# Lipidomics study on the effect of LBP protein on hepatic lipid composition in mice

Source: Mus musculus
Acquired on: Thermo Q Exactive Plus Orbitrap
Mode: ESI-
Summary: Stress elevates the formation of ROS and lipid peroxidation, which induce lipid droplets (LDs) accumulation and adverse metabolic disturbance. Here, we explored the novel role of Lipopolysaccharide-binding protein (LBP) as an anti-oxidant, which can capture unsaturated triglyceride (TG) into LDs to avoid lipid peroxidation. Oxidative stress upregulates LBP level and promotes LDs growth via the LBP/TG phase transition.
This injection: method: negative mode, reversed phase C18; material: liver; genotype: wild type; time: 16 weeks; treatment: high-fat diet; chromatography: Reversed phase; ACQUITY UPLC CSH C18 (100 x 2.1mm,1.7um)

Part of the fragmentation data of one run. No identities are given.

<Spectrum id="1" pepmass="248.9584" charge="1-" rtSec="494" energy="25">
<mz_array>112.984 180.911</mz_array>
<intensity_array>100 22</intensity_array>
</Spectrum>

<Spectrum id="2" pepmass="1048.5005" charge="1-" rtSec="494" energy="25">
<mz_array>146.959 174.954 242.941</mz_array>
<intensity_array>16 100 10</intensity_array>
</Spectrum>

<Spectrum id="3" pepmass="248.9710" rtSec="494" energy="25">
<mz_array>112.984 180.910 248.971</mz_array>
<intensity_array>62 14 100</intensity_array>
</Spectrum>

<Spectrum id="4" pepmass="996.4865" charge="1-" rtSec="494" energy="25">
<mz_array>102.947 104.952 146.937 190.926 428.460 860.560</mz_array>
<intensity_array>42 7 100 44 7 9</intensity_array>
</Spectrum>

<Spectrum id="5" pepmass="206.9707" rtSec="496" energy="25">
<mz_array>118.991 162.981 206.971</mz_array>
<intensity_array>17 100 43</intensity_array>
</Spectrum>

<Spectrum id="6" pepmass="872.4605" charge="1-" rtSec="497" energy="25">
<mz_array>75.926 94.949 112.984 253.214 303.230 450.260 736.488 804.468</mz_array>
<intensity_array>6 7 17 34 100 16 82 34</intensity_array>
</Spectrum>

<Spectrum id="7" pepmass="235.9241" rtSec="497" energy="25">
<mz_array>78.671 87.923 92.662 103.918 116.043 118.525 146.937 168.026 170.653 190.926</mz_array>
<intensity_array>12 23 10 100 10 11 24 87 11 25</intensity_array>
</Spectrum>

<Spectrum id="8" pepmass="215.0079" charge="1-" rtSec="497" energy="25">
<mz_array>214.959 215.008 215.056 215.127</mz_array>
<intensity_array>1 100 1 1</intensity_array>
</Spectrum>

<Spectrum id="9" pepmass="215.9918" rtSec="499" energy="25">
<mz_array>144.007 215.992</mz_array>
<intensity_array>2 100</intensity_array>
</Spectrum>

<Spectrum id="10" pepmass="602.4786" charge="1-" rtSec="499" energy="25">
<mz_array>100.936 141.831 579.703 602.479</mz_array>
<intensity_array>1 1 1 100</intensity_array>
</Spectrum>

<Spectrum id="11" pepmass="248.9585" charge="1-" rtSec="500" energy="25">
<mz_array>112.984 180.911</mz_array>
<intensity_array>100 24</intensity_array>
</Spectrum>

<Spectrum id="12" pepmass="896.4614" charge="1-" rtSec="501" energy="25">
<mz_array>110.928 112.984 114.956 227.985 255.232 281.226 319.284 325.215 337.874 362.745 407.333 467.212 670.810 760.489 846.501</mz_array>
<intensity_array>14 65 13 17 47 38 15 41 16 13 13 16 15 100 17</intensity_array>
</Spectrum>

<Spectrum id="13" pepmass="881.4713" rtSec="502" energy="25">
<mz_array>76.100 96.958 144.879 194.983 255.231 279.230 603.818 609.622 745.497</mz_array>
<intensity_array>6 8 7 8 27 80 7 7 100</intensity_array>
</Spectrum>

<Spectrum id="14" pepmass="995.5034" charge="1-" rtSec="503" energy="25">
<mz_array>241.010 255.232 305.247 368.768 391.226 553.277 824.986 859.531</mz_array>
<intensity_array>9 7 11 6 9 7 6 100</intensity_array>
</Spectrum>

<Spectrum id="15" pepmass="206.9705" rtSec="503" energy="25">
<mz_array>118.991 162.981 206.971</mz_array>
<intensity_array>17 100 42</intensity_array>
</Spectrum>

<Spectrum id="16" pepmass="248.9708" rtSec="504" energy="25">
<mz_array>112.984 180.910 248.971</mz_array>
<intensity_array>61 15 100</intensity_array>
</Spectrum>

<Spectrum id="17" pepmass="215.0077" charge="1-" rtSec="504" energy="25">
<mz_array>214.958 215.008</mz_array>
<intensity_array>1 100</intensity_array>
</Spectrum>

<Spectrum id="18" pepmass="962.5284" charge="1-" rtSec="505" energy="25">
<mz_array>112.984 180.971</mz_array>
<intensity_array>100 8</intensity_array>
</Spectrum>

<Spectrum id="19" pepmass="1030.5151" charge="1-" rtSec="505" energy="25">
<mz_array>112.984 180.971 248.897 248.958</mz_array>
<intensity_array>100 11 5 5</intensity_array>
</Spectrum>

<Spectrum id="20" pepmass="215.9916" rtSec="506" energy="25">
<mz_array>144.007 215.991</mz_array>
<intensity_array>2 100</intensity_array>
</Spectrum>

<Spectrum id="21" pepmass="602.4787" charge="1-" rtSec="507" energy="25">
<mz_array>121.061 128.031 443.424 528.549 602.478</mz_array>
<intensity_array>1 1 1 1 100</intensity_array>
</Spectrum>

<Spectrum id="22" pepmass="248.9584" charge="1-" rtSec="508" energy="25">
<mz_array>112.984 180.911</mz_array>
<intensity_array>100 24</intensity_array>
</Spectrum>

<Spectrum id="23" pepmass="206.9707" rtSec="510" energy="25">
<mz_array>118.991 162.981 206.971</mz_array>
<intensity_array>16 100 46</intensity_array>
</Spectrum>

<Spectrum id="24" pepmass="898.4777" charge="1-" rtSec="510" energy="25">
<mz_array>112.984 241.010 259.241 279.231 303.230 476.274 762.502 830.489</mz_array>
<intensity_array>8 4 4 38 100 11 68 11</intensity_array>
</Spectrum>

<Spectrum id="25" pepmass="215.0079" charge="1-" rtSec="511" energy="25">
<mz_array>214.958 215.008 215.047 215.056 215.127</mz_array>
<intensity_array>1 100 1 1 1</intensity_array>
</Spectrum>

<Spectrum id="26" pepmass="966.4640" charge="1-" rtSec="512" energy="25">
<mz_array>112.984 230.270 279.231 303.231 455.525 476.273 634.182 748.435 762.500 830.486 948.381 963.331</mz_array>
<intensity_array>33 13 27 100 9 13 10 9 80 20 10 8</intensity_array>
</Spectrum>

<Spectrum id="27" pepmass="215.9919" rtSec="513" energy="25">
<mz_array>144.007 215.991</mz_array>
<intensity_array>2 100</intensity_array>
</Spectrum>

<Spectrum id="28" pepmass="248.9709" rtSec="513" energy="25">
<mz_array>112.984 180.911 248.971</mz_array>
<intensity_array>91 22 100</intensity_array>
</Spectrum>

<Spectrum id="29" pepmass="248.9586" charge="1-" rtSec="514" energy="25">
<mz_array>112.984 180.910</mz_array>
<intensity_array>100 22</intensity_array>
</Spectrum>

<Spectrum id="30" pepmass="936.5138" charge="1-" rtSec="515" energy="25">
<mz_array>112.984 180.971</mz_array>
<intensity_array>100 6</intensity_array>
</Spectrum>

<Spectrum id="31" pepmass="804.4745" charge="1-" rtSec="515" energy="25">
<mz_array>110.928 158.860 210.045 229.171 255.231 257.226 266.022 277.218 278.218 279.222 298.768 301.215 428.440 736.495 804.464</mz_array>
<intensity_array>11 9 9 20 41 13 10 10 18 11 9 100 10 50 16</intensity_array>
</Spectrum>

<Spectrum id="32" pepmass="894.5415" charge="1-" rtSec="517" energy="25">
<mz_array>112.984 233.782 239.217 451.284 473.697 712.957</mz_array>
<intensity_array>100 7 6 8 8 9</intensity_array>
</Spectrum>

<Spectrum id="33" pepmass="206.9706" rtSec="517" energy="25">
<mz_array>118.991 162.981 206.971</mz_array>
<intensity_array>14 100 46</intensity_array>
</Spectrum>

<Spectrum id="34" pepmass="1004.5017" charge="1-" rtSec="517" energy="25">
<mz_array>112.984 180.971 248.898 248.959</mz_array>
<intensity_array>100 7 4 5</intensity_array>
</Spectrum>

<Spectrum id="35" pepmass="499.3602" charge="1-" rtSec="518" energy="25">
<mz_array>75.877 125.095 133.131 158.976 168.041 187.096 226.964 228.773 243.122 248.044 250.896 255.231 261.133 264.256 282.214 294.884 499.360</mz_array>
<intensity_array>6 89 8 10 8 45 12 6 34 7 8 100 42 6 6 16 35</intensity_array>
</Spectrum>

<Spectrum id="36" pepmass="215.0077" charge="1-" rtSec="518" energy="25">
<mz_array>214.958 215.008 215.056 215.127</mz_array>
<intensity_array>1 100 1 1</intensity_array>
</Spectrum>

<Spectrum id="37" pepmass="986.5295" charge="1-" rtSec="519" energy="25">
<mz_array>112.984 180.971</mz_array>
<intensity_array>100 8</intensity_array>
</Spectrum>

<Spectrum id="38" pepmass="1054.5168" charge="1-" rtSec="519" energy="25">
<mz_array>112.984 180.972 248.898 248.960</mz_array>
<intensity_array>100 9 5 5</intensity_array>
</Spectrum>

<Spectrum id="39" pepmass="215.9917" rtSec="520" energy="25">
<mz_array>144.007 215.992</mz_array>
<intensity_array>2 100</intensity_array>
</Spectrum>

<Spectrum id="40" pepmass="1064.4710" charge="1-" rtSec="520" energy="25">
<mz_array>102.947 146.937 190.927 232.085 258.915 407.902 756.030</mz_array>
<intensity_array>28 100 100 11 12 12 11</intensity_array>
</Spectrum>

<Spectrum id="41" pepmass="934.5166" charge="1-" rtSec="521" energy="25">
<mz_array>101.098 110.921 126.903 128.957 131.125 144.877 255.232 283.242 327.231 408.777 790.530</mz_array>
<intensity_array>15 19 74 100 15 17 40 17 55 15 28</intensity_array>
</Spectrum>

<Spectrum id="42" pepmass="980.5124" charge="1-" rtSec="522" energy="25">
<mz_array>118.965 146.959 174.954</mz_array>
<intensity_array>7 38 100</intensity_array>
</Spectrum>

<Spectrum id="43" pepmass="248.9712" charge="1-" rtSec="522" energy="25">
<mz_array>77.955 211.057 236.792 247.026 248.971</mz_array>
<intensity_array>1 1 1 1 100</intensity_array>
</Spectrum>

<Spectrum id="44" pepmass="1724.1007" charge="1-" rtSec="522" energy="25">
<mz_array>112.984 255.232 327.230 790.535</mz_array>
<intensity_array>100 6 8 12</intensity_array>
</Spectrum>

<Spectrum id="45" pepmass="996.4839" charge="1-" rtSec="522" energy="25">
<mz_array>102.947 145.940 146.937 190.926 241.798 392.277</mz_array>
<intensity_array>42 8 100 48 6 7</intensity_array>
</Spectrum>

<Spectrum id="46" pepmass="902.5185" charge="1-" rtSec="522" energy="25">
<mz_array>79.955 96.958</mz_array>
<intensity_array>4 100</intensity_array>
</Spectrum>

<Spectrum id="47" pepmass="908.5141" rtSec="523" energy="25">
<mz_array>102.955 176.729 192.509 195.257 278.377 301.520 301.564 624.460 822.549</mz_array>
<intensity_array>100 14 12 12 12 46 37 11 11</intensity_array>
</Spectrum>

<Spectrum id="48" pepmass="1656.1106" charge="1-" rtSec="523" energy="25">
<mz_array>255.231 283.241 301.553 327.231 480.307 790.535</mz_array>
<intensity_array>55 29 4 88 15 100</intensity_array>
</Spectrum>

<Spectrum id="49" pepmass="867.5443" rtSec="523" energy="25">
<mz_array>192.066 209.019 231.761 391.863 455.653 559.091</mz_array>
<intensity_array>73 73 100 81 77 81</intensity_array>
</Spectrum>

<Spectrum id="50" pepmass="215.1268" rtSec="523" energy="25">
<mz_array>214.969 215.008 215.047 215.057 215.125</mz_array>
<intensity_array>1 100 1 1 1</intensity_array>
</Spectrum>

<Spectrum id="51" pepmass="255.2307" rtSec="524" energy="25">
<mz_array>110.934 153.155 211.133 255.231</mz_array>
<intensity_array>3 3 4 100</intensity_array>
</Spectrum>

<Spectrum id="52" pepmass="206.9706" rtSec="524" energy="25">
<mz_array>118.991 162.981 206.971</mz_array>
<intensity_array>16 100 48</intensity_array>
</Spectrum>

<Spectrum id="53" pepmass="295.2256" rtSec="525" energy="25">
<mz_array>125.119 144.881 158.977 216.233 237.083 295.225</mz_array>
<intensity_array>4 4 9 3 4 100</intensity_array>
</Spectrum>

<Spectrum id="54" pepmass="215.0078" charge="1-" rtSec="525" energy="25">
<mz_array>214.969 215.008 215.047 215.057</mz_array>
<intensity_array>1 100 1 1</intensity_array>
</Spectrum>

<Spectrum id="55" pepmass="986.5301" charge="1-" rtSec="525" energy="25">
<mz_array>112.984 180.972</mz_array>
<intensity_array>100 9</intensity_array>
</Spectrum>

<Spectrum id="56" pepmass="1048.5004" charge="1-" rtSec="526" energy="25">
<mz_array>110.920 146.959 174.954 242.942</mz_array>
<intensity_array>4 11 100 9</intensity_array>
</Spectrum>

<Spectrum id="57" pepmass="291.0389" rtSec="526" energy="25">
<mz_array>233.878 262.889 291.039</mz_array>
<intensity_array>3 3 100</intensity_array>
</Spectrum>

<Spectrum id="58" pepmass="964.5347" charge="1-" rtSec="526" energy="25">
<mz_array>110.931 130.982 158.977 179.834 303.693 656.462 721.882</mz_array>
<intensity_array>8 41 100 7 8 7 7</intensity_array>
</Spectrum>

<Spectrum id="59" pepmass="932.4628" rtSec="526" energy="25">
<mz_array>126.903 199.126 327.231 559.812 581.809 699.605</mz_array>
<intensity_array>100 5 9 6 6 7</intensity_array>
</Spectrum>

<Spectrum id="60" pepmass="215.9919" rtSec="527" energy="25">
<mz_array>144.007 215.992</mz_array>
<intensity_array>2 100</intensity_array>
</Spectrum>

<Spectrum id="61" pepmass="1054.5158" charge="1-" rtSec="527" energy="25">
<mz_array>112.984 180.971 230.253 248.898 248.959 382.755</mz_array>
<intensity_array>100 11 5 7 7 5</intensity_array>
</Spectrum>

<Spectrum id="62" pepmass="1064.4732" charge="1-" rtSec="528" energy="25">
<mz_array>99.924 102.947 108.999 110.919 133.014 146.936 164.926 187.939 190.926 231.930 570.571 613.652 904.530 1000.538</mz_array>
<intensity_array>25 44 23 26 24 89 30 100 82 42 22 25 26 26</intensity_array>
</Spectrum>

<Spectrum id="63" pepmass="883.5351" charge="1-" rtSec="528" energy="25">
<mz_array>112.984 180.971 599.316 687.541 883.536</mz_array>
<intensity_array>100 10 17 14 7</intensity_array>
</Spectrum>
